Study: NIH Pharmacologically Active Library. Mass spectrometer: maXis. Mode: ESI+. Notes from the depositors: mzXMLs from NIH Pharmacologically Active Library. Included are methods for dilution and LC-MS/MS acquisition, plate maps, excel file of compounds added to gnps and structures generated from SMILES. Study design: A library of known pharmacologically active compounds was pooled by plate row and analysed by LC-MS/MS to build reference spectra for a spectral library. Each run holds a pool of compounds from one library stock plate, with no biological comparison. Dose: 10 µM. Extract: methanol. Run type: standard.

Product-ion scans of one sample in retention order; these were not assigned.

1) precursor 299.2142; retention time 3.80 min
      Mass  intensity
---------------------
   69.0114         33
   96.0835         37
  115.1519         46
  125.9329         32
  140.9682         27
  145.0595         40
  158.9519         39
  170.1038         45
  182.0632         25
  184.1082         37
  185.1249         54
  186.1242         40
  194.9065         33
  196.1087         35
  198.1286         44
  202.1016         35
  210.1275         28
  212.1474         54
  224.1383         33
  226.1631         28
  234.9721         23
  238.1526         24
  241.1814         39
  243.0798         35
  245.1010         33
  254.2013         29
  271.9174         40
  299.2132        100

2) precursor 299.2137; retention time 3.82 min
      Mass  intensity
---------------------
  101.0227         17
  117.0670         16
  123.1146         21
  129.0702         15
  132.9565         14
  145.0476         20
  149.9104         27
  181.9452         17
  183.1041         22
  184.1139         48
  185.1201         40
  186.1171         19
  189.0879         24
  197.1190         16
  198.1301         20
  199.1248         16
  200.1344         22
  210.0901         20
  211.0634         19
  212.1462         22
  213.1446         17
  215.9958         15
  224.1396         26
  226.1632         17
  241.1351         14
  252.1620         23
  254.1915         40
  299.2115        100

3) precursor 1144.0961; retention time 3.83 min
      Mass  intensity
---------------------
  108.9709         24
  116.0206         28
  135.0022         36
  158.0223         26
  159.9320         29
  219.0927         13
  223.0897        100
  223.1228         35
  224.0950         37
  225.1258         28
  226.9570         26
  654.7967         29
  711.9423         19
  751.2965          9
  771.2296         19
  780.8991         19
  790.6512         16
  816.0295         28
  831.9231          9
  846.3942         22
  880.2636         35
  894.6414         13
  943.9745         29
  944.9857         14
  945.1005         20
  950.2717         16
 1077.5854         12
 1099.9133         25

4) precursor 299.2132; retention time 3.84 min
      Mass  intensity
---------------------
  123.1102         23
  134.0073         28
  143.0839         28
  159.0246         28
  161.0919         23
  166.0759         22
  169.0939         22
  171.1047         34
  182.0982         47
  183.1082         22
  184.0802         22
  184.1120         54
  185.1188        100
  196.1106         34
  197.0715         43
  197.0910         23
  198.1270         35
  198.9058         25
  203.1129         26
  206.9631         26
  210.1304         21
  212.1453         75
  213.1503         69
  224.1418         24
  227.1669         24
  254.1883         35
  276.1709         22
  299.2103         98

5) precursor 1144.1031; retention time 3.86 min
      Mass  intensity
---------------------
  133.9751         14
  158.9619         16
  187.8828         17
  190.0716         14
  192.8254         18
  222.9629         16
  223.0952        100
  224.0982         41
  225.0965         15
  241.1103         17
  295.1436         16
  343.1667         25
  430.8380         14
  509.8121         13
  617.8740         12
  641.7530         14
  781.8724         13
  812.6783         15
  872.0275         14
  907.7855         12
  921.9987         14
  939.5771         13
  943.9648         12
  944.4639         17
  945.0006         21
  945.0451         17
  952.5980         14
  973.5669         20

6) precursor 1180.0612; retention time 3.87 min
      Mass  intensity
---------------------
   90.8768         26
  133.9820         21
  256.0769         15
  256.8355         15
  257.0999         20
  259.0546        100
  260.0615         21
  265.1728         21
  327.2189         18
  367.2525         15
  372.8499         19
  452.9052         14
  568.8130         21
  580.8376         17
  712.0430         17
  724.0746         17
  766.7202         15
  809.7363         17
  878.6755         15
  912.5350         17
  943.9709         69
  944.9857         21
  945.9202         17
  950.0566         16
 1029.9081         19
 1034.8770         20
 1072.5928         15
 1177.8889         17

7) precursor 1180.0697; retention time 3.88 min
      Mass  intensity
---------------------
  115.0557         18
  116.1106         22
  146.9497         23
  224.1681         29
  259.0557        100
  259.1243         35
  260.0549         46
  261.9738         21
  263.0788         21
  264.0945         28
  307.0193         23
  360.4078         23
  373.1381         20
  386.2301         20
  509.2235         24
  529.9139         22
  724.8083         25
  783.0358         30
  783.8491         23
  813.5862         23
  922.9656         19
  930.7760         27
  943.4059         28
  943.9787         49
  943.9956         42
  952.5548         25
  987.6019         19
 1065.6229         30

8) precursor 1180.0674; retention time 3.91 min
      Mass  intensity
---------------------
  172.8455         13
  253.8333         17
  259.0568        100
  260.0540         28
  261.0790         17
  263.0779         36
  308.9123         16
  437.1900         17
  486.7119         12
  587.8375         16
  639.2443         15
  643.7812         17
  670.8339         15
  704.0459         14
  705.8267         14
  735.9368         12
  770.2234         13
  812.6666         13
  814.8638         22
  850.5503         12
  859.1917         16
  869.1144         14
  904.2686         14
  917.8331         12
  924.6169         13
  943.9836         45
  944.9750         14
 1017.6300         13

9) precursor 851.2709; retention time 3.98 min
      Mass  intensity
---------------------
  135.0021          4
  155.9822          5
  158.8489          5
  175.9895          5
  221.0825          4
  234.1885          4
  234.9719          4
  245.9459          6
  258.0775          3
  319.9367          4
  348.2361          5
  359.8410          4
  359.9467          3
  363.9642          5
  378.8163          3
  423.2126          3
  436.1168          4
  437.1270        100
  438.0599          6
  438.1295         32
  439.1422          8
  543.9503          4
  563.9670          4
  594.8259          4
  675.9794          5
  808.0096         18
  808.9987          6
  809.9962          4

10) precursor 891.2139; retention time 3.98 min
      Mass  intensity
---------------------
  191.0165         11
  271.2022         13
  287.9290         10
  309.0251         25
  311.0298         18
  330.9772         10
  362.0417         13
  380.4278         10
  392.0539         10
  393.0468         23
  396.0703         13
  400.8376         10
  407.8532         11
  415.1196         11
  472.0487         10
  473.1909         10
  475.0509         73
  476.0495         11
  476.1641         11
  477.0565        100
  478.0475         33
  478.0757         20
  479.0597         19
  479.0671         52
  480.0622         22
  493.0640         11
  495.0639         36
  496.0620         25

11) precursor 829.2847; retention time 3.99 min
      Mass  intensity
---------------------
   98.0947          3
  106.0712          3
  121.9314          2
  134.9951          2
  227.1457          3
  262.1541          2
  292.0264          2
  301.0245          3
  313.1030          2
  316.2062          3
  317.9782          2
  326.9954          2
  381.7838          2
  388.8000          2
  393.7249          2
  396.8827          3
  398.1186         43
  399.1167          6
  400.1247          2
  414.9418          3
  415.0534          3
  415.1439        100
  416.1443         14
  417.1530          5
  418.9537          3
  438.1403          3
  462.8746          2
  633.1548          2

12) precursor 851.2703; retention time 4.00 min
      Mass  intensity
---------------------
   64.9782          7
  146.9062          7
  163.0325          7
  265.1369          8
  266.9190          7
  268.2669          7
  288.0067          8
  295.0305          6
  302.1805          6
  328.9634          6
  339.9480          8
  344.4027          8
  351.0869          7
  411.5029          7
  437.1252        100
  438.1281         52
  439.1370          6
  440.1262          7
  440.8094          7
  455.1270          7
  553.7993          7
  563.9702         10
  608.5734          9
  675.9638         10
  688.8298          7
  695.9868         10
  807.9962         34
  808.9991         16

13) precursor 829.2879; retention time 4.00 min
      Mass  intensity
---------------------
  180.8673         12
  209.0123         12
  231.0619         13
  301.0286         16
  301.0882         14
  311.7697         12
  317.0455         11
  326.9810         16
  329.0753          9
  367.2789         10
  375.8300          9
  380.8432         10
  392.3479         10
  395.9673         11
  397.1285          9
  398.1187         36
  399.1146         18
  400.1566          9
  415.1428        100
  415.4366         12
  416.1455         57
  498.8658         12
  571.8688          9
  635.7717          9
  651.0834         11
  658.3862          9
  666.7469          9
  699.7955         10

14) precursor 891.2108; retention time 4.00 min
      Mass  intensity
---------------------
  228.0284         16
  307.3365         17
  309.0309         17
  311.0239         18
  349.2173         16
  360.9632         16
  378.0209         15
  392.0472         38
  395.1044         18
  413.1271         20
  413.1366         40
  414.1304         15
  415.8342         22
  439.0936         17
  475.0511         81
  476.0532         20
  477.0613         99
  478.0531         33
  479.0647        100
  493.0620         48
  493.1001         14
  495.0573         23
  496.0664         14
  497.0748         16
  516.7918         18
  538.7883         14
  566.2427         15
  668.5108         15

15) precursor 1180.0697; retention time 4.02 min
      Mass  intensity
---------------------
  108.8731          5
  160.8669          5
  201.8665          5
  206.7653          5
  228.9339          6
  257.1405          5
  259.0575        100
  260.0672         13
  261.0619          6
  261.2814          6
  261.7932          4
  262.0855          8
  262.1411          4
  554.8582          7
  648.2220          8
  750.0956          5
  796.9415          5
  806.7986          5
  871.8501          5
  943.9818         16
  944.9720          8
  945.0142          7
  946.6782          5
  951.2582          6
  955.9722          5
  956.7416          9
  996.6910          5
 1117.8124          5

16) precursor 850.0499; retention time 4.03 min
      Mass  intensity
---------------------
  147.9550         15
  175.9916         16
  216.9413         15
  237.9711         15
  259.0573         11
  260.0443         14
  277.1007         14
  299.9288         14
  318.7878         14
  362.9358         12
  365.0128         14
  368.8175         11
  429.9456         11
  444.9683         14
  449.9572         15
  461.2188         12
  474.9285         11
  484.1769         12
  519.4237         12
  549.1114         11
  636.7403         13
  675.9749         26
  676.9765         17
  711.0440         12
  807.9968        100
  809.0002         44
  809.7863         12
  809.9675         11

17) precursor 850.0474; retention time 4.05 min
      Mass  intensity
---------------------
  113.9333         14
  140.8617         19
  191.9666         12
  230.9257         15
  236.9590         11
  245.9364         14
  250.9084         15
  257.0681         11
  324.2084         20
  348.8305         15
  380.3849         12
  386.9341         14
  431.9504         14
  438.8391         14
  449.9530         12
  451.9444         15
  466.7189         11
  490.5963         11
  511.8132         13
  543.9603         12
  563.9715         15
  574.7087         12
  598.7249         12
  604.4803         13
  675.9634         37
  807.9955        100
  809.0043         19
  809.0172         23

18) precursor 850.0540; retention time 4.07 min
      Mass  intensity
---------------------
  201.9658         21
  227.9325         18
  235.9830         16
  245.9336         20
  256.9759         24
  299.9602         19
  376.0156         15
  392.6952         17
  411.9428         15
  451.9653         19
  452.9507         14
  455.7220         17
  512.3543         14
  516.7787         22
  523.9384         19
  523.9821         17
  531.2435         16
  543.9686         14
  544.0496         15
  544.9505         18
  622.3494         17
  655.9887         18
  662.7040         17
  676.0168         17
  678.7755         15
  695.9895         15
  807.9970        100
  818.7833         18

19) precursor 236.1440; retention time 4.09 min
      Mass  intensity
---------------------
   78.0843         32
   87.8907         17
   96.0211         31
  105.0693         20
  124.1104         54
  125.1191         27
  134.9421         16
  135.9427         35
  136.0525         49
  138.0475         38
  138.9668         17
  142.1219        100
  142.1523         19
  143.1293         29
  152.9523         17
  154.0298         19
  161.0692          9
  198.9236         28
  202.9854         29
  218.9484         17

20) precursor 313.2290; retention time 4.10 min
      Mass  intensity
---------------------
   95.0543         23
  136.1819         23
  138.1819         25
  142.0336         19
  146.0585         23
  165.0107         24
  168.0830         21
  184.1146         24
  185.1217         58
  196.1098         35
  197.1170         35
  198.1305         58
  199.1322         35
  209.1306         20
  210.1251         24
  212.1434         20
  213.1388         21
  224.1355         19
  225.1288         22
  228.1219         22
  242.1530         27
  254.1972         25
  268.2044         53
  269.2200         20
  271.1206         27
  295.1950         19
  299.9431         35
  313.2260        100

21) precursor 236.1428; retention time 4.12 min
      Mass  intensity
---------------------
   72.0297         16
   84.0579         17
  107.0863         23
  108.0151         20
  116.9701         21
  128.9390         26
  136.0525         25
  137.0495         18
  138.0462         27
  142.1234        100
  143.1267         22
  146.8412         24
  165.0669         17
  167.0751         27
  170.0441         18
  180.0789         25
  185.9291          5
  196.8620         15
  216.9327         16

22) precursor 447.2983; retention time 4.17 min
      Mass  intensity
---------------------
   93.9861         70
  123.8665         96
  130.0942         67
  135.0021         46
  138.0579         57
  193.0327         94
  198.0981         83
  199.1472         57
  203.9192         56
  230.1795         78
  235.9432         83
  242.1311         48
  262.2058         57
  268.9129         74
  269.1740        100
  285.1867         61
  290.0437         33
  295.1845         56
  306.8310         69
  307.2460         65
  316.0471         59
  325.9204         72
  327.7735         74
  329.1875         63
  335.9236         61
  345.2233         83
  389.2595         65
  442.9014         41

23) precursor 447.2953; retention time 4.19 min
      Mass  intensity
---------------------
  123.1189         16
  133.9888         26
  148.9468         28
  154.1309         16
  157.0679         25
  187.8663         15
  202.1127         19
  213.1443         21
  224.1530         20
  246.9144         18
  283.9476         19
  285.1798         17
  296.0775         15
  302.2082         12
  309.0521         14
  310.0431         22
  323.0271         22
  331.9410         21
  350.8632         14
  375.8763          8
  377.0851         17
  383.8203         14
  389.2515         14
  402.3892         14
  447.2910        100

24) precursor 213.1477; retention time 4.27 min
      Mass  intensity
---------------------
  101.0647         76
  129.0701        100
  134.9212         80
  145.0882         73
  155.0689         98
  156.0743         22
  156.1016         61
  157.0904         86
  167.0725         44
  170.0986         64
  171.0161         54
  171.1034         56
  171.1358         71
  172.1065         86
  179.0758         56
  184.1125         90
  202.0336         49
  205.0263         78

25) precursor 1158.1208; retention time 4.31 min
      Mass  intensity
---------------------
  135.0623         18
  220.2254         18
  235.1369         20
  236.9134         18
  237.1088        100
  237.1555         16
  238.1123         34
  239.0934         37
  239.1165         18
  306.0507         30
  307.0473         16
  545.9453         16
  565.0079         20
  613.9079         26
  636.8969         25
  686.8730         18
  687.1965         14
  721.8432         25
  776.0123         16
  789.5322         23
  820.9889         17
  821.8730         25
  872.7918         18
  888.0455         15
  908.9974         16
  944.0176         15
  945.0024         14
  952.5244         16

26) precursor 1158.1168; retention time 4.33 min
      Mass  intensity
---------------------
   51.0249         16
  181.0468         19
  226.1959         17
  235.1277         19
  236.8000         17
  237.1070        100
  238.1126         17
  266.1751         19
  284.0621         19
  306.0590         28
  321.1377         17
  326.9128         17
  545.5870         14
  557.1112         18
  687.8693         15
  696.3358         21
  751.1486         18
  755.3164         17
  791.9160         15
  811.4246         17
  851.4561         23
  854.7695         14
  909.4530         16
  912.0839         14
  914.6703         22
  943.9615         26
  949.8599         20
  950.4550         15

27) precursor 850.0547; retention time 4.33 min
      Mass  intensity
---------------------
  135.0021         20
  152.9989         17
  158.9618         28
  221.9565         19
  226.9209         20
  237.9591         21
  256.9790         19
  276.9751         26
  320.9309         21
  348.1694         22
  359.9277         21
  399.0467         17
  436.9528         20
  442.2273         21
  514.9884         18
  542.2543         27
  565.9778         21
  596.8812         17
  615.0720         31
  635.9626         22
  656.0001         22
  676.0084         20
  733.1589         22
  756.4545         21
  789.9849         18
  790.6954         21
  808.0049        100
  809.0135         31

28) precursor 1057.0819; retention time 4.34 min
      Mass  intensity
---------------------
  136.0726         70
  179.0705         32
  247.0115         47
  288.1588         24
  306.0436         30
  319.8301         28
  341.0169         31
  429.0922         27
  462.0616         23
  472.7973         35
  517.1134         34
  519.4967         40
  520.0140         24
  590.7509         23
  644.7259         22
  683.8455         22
  692.2820         23
  735.9152         35
  741.5349         24
  789.5038         21
  805.3979         21
  840.8383         29
  860.8961         25
  871.4395         28
  909.6571         22
  943.9896        100
  944.0783         45
  944.9774         31

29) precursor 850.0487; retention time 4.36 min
      Mass  intensity
---------------------
  161.0388         15
  175.9838         20
  216.1273         18
  284.8607         17
  306.0401         14
  327.0568         26
  330.0258         15
  338.1342         21
  359.9583         14
  362.9286         22
  409.9406         16
  420.8578         16
  469.8807         19
  474.9593         17
  486.9622         16
  503.8259         21
  504.0410         15
  511.3951         14
  515.9148         20
  517.8695         19
  523.0684         16
  547.8348         23
  563.9634         14
  628.9704         20
  671.6849         23
  675.9953         30
  808.0033        100
  808.9958         27

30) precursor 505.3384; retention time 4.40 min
      Mass  intensity
---------------------
  127.9984         14
  133.0827         11
  169.0128         15
  179.1425         12
  186.0920         11
  189.0577         11
  200.9235         11
  205.9879         10
  215.0257         10
  237.1249         15
  250.0300         12
  273.9067         11
  274.0516          9
  278.1656         10
  295.1812         11
  297.9334         11
  299.1680         13
  324.0620         12
  357.2148         12
  371.2338         11
  393.2240         10
  419.9847         11
  425.0370         12
  432.8150          9
  441.8551         13
  457.2997         11
  472.2438         15
  505.3338        100

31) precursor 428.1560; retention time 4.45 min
      Mass  intensity
---------------------
   74.8972         17
   93.9591         19
  124.1170          9
  135.0052         19
  141.1441         31
  156.0619         12
  176.0499         12
  176.9754         12
  203.1754         20
  209.0183         18
  218.0175         15
  230.0407         12
  236.0259         13
  237.0237         10
  238.0206         19
  248.8952         23
  254.0367         15
  259.1596         15
  261.0052         15
  270.9043         18
  280.8608         11
  281.0288         18
  301.0289        100
  302.0371         16
  307.9932         10
  363.2701         10
  376.8574         11
  404.8366         13

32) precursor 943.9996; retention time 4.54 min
      Mass  intensity
---------------------
  159.1099        100
  164.9135         67
  166.1605         75
  250.1778         54
  306.0575         73
  329.1874         85
  429.1334         73
  430.2350         48
  470.8130         69
  480.8067         71
  494.7803         56
  507.7155         71
  552.8352         71
  565.6606         58
  567.0057         62
  586.7812         62
  638.6860         58
  643.6600         62
  656.9217         62
  663.0419         94
  665.6993         75
  666.6592         77
  678.9619         54
  694.0584         83
  735.7047         50
  750.6688         60
  760.7193         85
  870.4822         81

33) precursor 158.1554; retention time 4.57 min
      Mass  intensity
---------------------
   88.9500        100
  106.9895         34
  116.9744         36

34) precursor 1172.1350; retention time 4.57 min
      Mass  intensity
---------------------
  101.0247          8
  112.9351          7
  170.8470          6
  171.7926          6
  185.1186          7
  233.1057          7
  248.9265          6
  249.1167          8
  249.1464          7
  250.1747          7
  251.0569          6
  251.1245        100
  252.1310         11
  253.1267          7
  255.1478          8
  312.1320          7
  327.2189          6
  421.2173          7
  524.9137          6
  561.3474          6
  704.8861          6
  829.6855          7
  861.6908          7
  875.4102          7
  943.9867         21
  944.9841         11
  999.8993          8
 1000.3273          7

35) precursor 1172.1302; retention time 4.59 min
      Mass  intensity
---------------------
  107.8580         10
  107.9634         12
  249.1118         12
  249.1338          9
  250.1793         13
  251.1262        100
  251.7607         11
  252.0039         12
  252.1173          9
  253.0096         10
  284.0854         10
  319.1614          9
  431.0405         10
  442.9811         10
  507.9085          8
  526.0360          9
  551.8578          9
  569.6868         10
  657.1719         10
  756.8325         11
  800.6550         10
  801.9170         10
  807.1219         12
  829.9836         10
  835.8482         12
  913.4310          9
  944.0142         20
  944.9886         10

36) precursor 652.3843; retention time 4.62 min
      Mass  intensity
---------------------
   52.9898          9
   59.9750          6
  147.1525          7
  150.9820          8
  166.1888          5
  179.0040          6
  194.0183          7
  194.9898          5
  224.9853          7
  244.2106          8
  246.7989          5
  248.1264          6
  250.1787        100
  251.1237         48
  251.1809         32
  252.1313         13
  252.1776          7
  255.1350          7
  314.1747          7
  352.9654          5
  377.2437          9
  385.3154          5
  401.1487          5
  424.0117          8
  425.1875         12
  454.2191          5
  459.1613          6
  536.4028          7

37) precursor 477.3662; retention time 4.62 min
      Mass  intensity
---------------------
  101.0447          9
  153.9853         10
  207.0432          9
  210.1361          6
  229.7660          9
  233.0752          6
  235.0941         12
  236.9838         12
  240.0637          8
  242.0445         11
  244.0644         11
  247.9038          3
  250.1776        100
  251.1229         27
  251.1837         19
  252.1207          6
  267.1469          2
  270.1349          5
  291.1226         13
  311.1868         10
  313.6880          3
  314.0442          3
  318.3831          6
  343.1925          8
  417.1342          6
  453.2101          7
  463.5474          3

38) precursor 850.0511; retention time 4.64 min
      Mass  intensity
---------------------
  199.1164         27
  245.9306         21
  263.2060         29
  265.1372         20
  288.9873         19
  314.9337         20
  320.9132         21
  378.1645         24
  402.0064         19
  403.2165         19
  411.9840         23
  412.1860         22
  414.1845         19
  427.1981         19
  481.0034         21
  494.2362         22
  496.0431         24
  535.8132         21
  563.9676         28
  634.0322         21
  655.9481         35
  656.0144         20
  676.9788         20
  757.3749         20
  807.9420         25
  808.0010        100
  809.0121         20
  816.3934         26

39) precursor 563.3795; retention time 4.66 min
      Mass  intensity
---------------------
  159.0950          5
  171.1542          4
  188.0766          4
  250.1717          6
  255.1733          6
  260.3144          5
  265.1599          5
  296.0334          4
  299.1956          4
  311.2607          5
  313.2266          5
  327.1038          5
  331.2130          4
  371.2339          6
  386.4651          6
  414.4884          6
  429.1626          5
  442.4997          4
  445.1916          4
  487.3316          4
  492.1809          4
  507.5544          4
  509.1924          5
  527.5574          4
  533.8157          5
  549.0143          4
  560.4378          5
  563.3736        100

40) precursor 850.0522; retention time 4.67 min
      Mass  intensity
---------------------
  105.0652         28
  109.0956         29
  123.0837         36
  151.0726         33
  174.9347         27
  191.1268         26
  193.1268         29
  319.9300         26
  324.0764         28
  329.9898         28
  347.1492         34
  415.0924         30
  426.1868         27
  428.8534         26
  432.1487         27
  434.0250         27
  441.1581         28
  498.7730         32
  499.1064         28
  536.2280         28
  561.6258         29
  583.9503         29
  611.1299         27
  623.7606         28
  807.9810        100
  808.0084         95
  808.9660         32
  809.0262         45

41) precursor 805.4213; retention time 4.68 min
      Mass  intensity
---------------------
   93.0719         17
  137.9785         16
  163.1132         36
  215.9374         17
  217.0619         14
  217.1352         14
  220.7870         17
  222.1436         16
  238.1159         15
  243.1576         21
  265.1373         14
  279.8679         18
  290.0983         13
  298.1913         14
  304.2014         14
  320.9348         14
  325.1707         23
  365.0743         15
  376.7379         15
  401.1133         16
  403.2119        100
  404.0883         14
  404.2150         30
  405.2199         14
  484.8963         15
  530.5973         13
  561.1167         14
  576.8541         14

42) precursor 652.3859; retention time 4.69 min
      Mass  intensity
---------------------
   67.0318          9
  101.1048         10
  171.8997          9
  211.8594         12
  215.0638         12
  242.9900          8
  247.0994          9
  247.1343         25
  250.1785        100
  251.1170          8
  251.1705         11
  251.1748         10
  265.1341         10
  301.0852         11
  307.1451          9
  312.2975         11
  343.9749         11
  352.3117         13
  353.2537         11
  394.8282         12
  413.1808         11
  425.1891         10
  443.9160          8
  447.1592          8
  464.8042         12
  489.7028         10
  520.8682          9
  554.2358          8

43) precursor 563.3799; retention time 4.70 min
      Mass  intensity
---------------------
  119.0631          2
  250.1839          2
  251.1265          2
  251.1896          2
  285.1165          2
  313.1961          2
  316.9433          2
  319.0657          2
  319.9444          2
  335.8621          2
  339.2921          2
  344.1633          2
  374.7473          2
  397.0896          2
  409.9870          2
  445.8514          2
  467.0511          2
  469.9503          2
  487.3538          3
  502.1750          2
  510.6533          2
  511.7153          2
  540.1530          2
  545.9644          2
  551.3161          2
  556.2761          2
  557.7886          2
  563.3752        100

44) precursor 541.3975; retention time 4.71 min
      Mass  intensity
---------------------
  117.0843         51
  122.0218         52
  150.0105         43
  150.9700         51
  155.9875         43
  175.1349        100
  176.9888         49
  186.1329         42
  203.1131         50
  213.0895         43
  216.9857         44
  229.9141         45
  250.1812         52
  315.1212         44
  321.9411         67
  334.8816         58
  343.1782         48
  365.3140         48
  386.4653         55
  424.4918         57
  432.9313         46
  433.9363         58
  442.4874         45
  447.5466         60
  451.9954         55
  453.9270         44
  454.9285         46
  484.9841         45

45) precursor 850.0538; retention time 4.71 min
      Mass  intensity
---------------------
  167.0522         38
  183.9535         29
  215.9667         34
  227.9327         27
  246.1024         25
  260.9604         26
  291.1909         33
  301.0335         41
  361.1718         26
  406.2077         26
  439.8120         27
  496.8549         29
  538.7569         35
  545.9504         27
  557.0321         32
  563.9728         24
  565.4247         30
  645.2322         27
  655.9282         24
  655.9639         30
  668.3422         31
  675.9944         29
  702.9805         35
  744.5965         24
  751.8644         26
  807.9957        100
  808.2652         34
  808.9924         68

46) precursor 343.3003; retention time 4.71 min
      Mass  intensity
---------------------
   53.0334         12
  105.0735         26
  110.0978         28
  113.8613         42
  113.9102         11
  128.0615         27
  129.0658         30
  140.0529         38
  150.8184         26
  159.1126         26
  210.9305         22
  211.1300         26
  213.1418         19
  240.2345        100
  240.3015          5
  241.2360         59
  254.1476          6
  267.0854         19
  323.0098         21
  341.1974         21
  341.2379         27

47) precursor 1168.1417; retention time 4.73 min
      Mass  intensity
---------------------
  107.9676         32
  160.0126         42
  243.1109         36
  245.1416         39
  245.1790         36
  247.1290        100
  247.1790         35
  248.1380         56
  249.1528         39
  251.0066         47
  251.1295         31
  251.1611         56
  251.1966         28
  265.1468         79
  276.1710         35
  308.0491         38
  337.1068         28
  345.1607         35
  355.1602         36
  363.1260         47
  486.9757         35
  513.7520         27
  720.3309         29
  808.8193         35
  943.9951         82
  985.7520         31
 1007.7377         33
 1122.8704         42

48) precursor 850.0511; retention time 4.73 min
      Mass  intensity
---------------------
  210.9217         20
  220.0542         23
  228.9704         17
  245.9431         19
  277.9234         20
  301.0368         17
  342.8646         14
  414.9423         17
  431.9406         17
  451.9359         20
  471.9516         19
  486.8615         16
  505.1808         16
  508.9005         25
  519.1433         14
  523.0505         16
  523.9431         16
  531.8540         14
  543.9805         19
  545.3271         15
  562.9425         15
  618.8987         17
  655.9919         19
  675.9809         16
  760.3960         21
  806.2177         15
  808.0074        100
  809.0007         19

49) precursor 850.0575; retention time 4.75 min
      Mass  intensity
---------------------
  261.1210         18
  267.0202         20
  286.0109         26
  319.9193         25
  319.9442         38
  339.9448         26
  434.8173         19
  451.9571         20
  500.8286         18
  523.9592         30
  543.9615         24
  546.0198         25
  563.9522         28
  565.8314         19
  573.1219         18
  574.6285         29
  576.7774         24
  599.8708         18
  630.2442         27
  642.3130         18
  655.9749         22
  675.9780         32
  676.9827         36
  694.0024         20
  717.0441         20
  807.9920        100
  808.1799         25
  808.9813         43

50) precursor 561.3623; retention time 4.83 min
      Mass  intensity
---------------------
  102.0918         57
  136.0913         24
  136.9727         52
  176.2296         43
  207.0262         59
  242.8132         36
  249.1528         84
  257.1356         51
  278.8533         51
  288.9164         35
  310.0681         35
  325.1271         52
  329.8525         45
  331.2094         52
  331.2384         17
  342.9127         77
  342.9569         39
  345.0314         71
  349.1955         49
  362.2581         79
  365.8924         65
  374.8397         36
  375.0015         67
  384.8041         35
  495.8926         52
  559.3596         52
  561.3569        100

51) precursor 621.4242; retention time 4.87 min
      Mass  intensity
---------------------
  183.0260         55
  197.1750         97
  204.8612         53
  226.9601         50
  267.0495         53
  273.1694         59
  323.1563         72
  343.2001        100
  350.9084         52
  363.0009         66
  373.2614         93
  397.9664         41
  408.8230         71
  410.9828         55
  414.3629         53
  419.0391         45
  420.8540         78
  426.7787         47
  431.1895         47
  436.3917         83
  484.8261         52
  486.2909         57
  502.3576         83
  513.7205         97
  515.2057         52
  531.8771         52
  539.8058         47
  559.4065         78
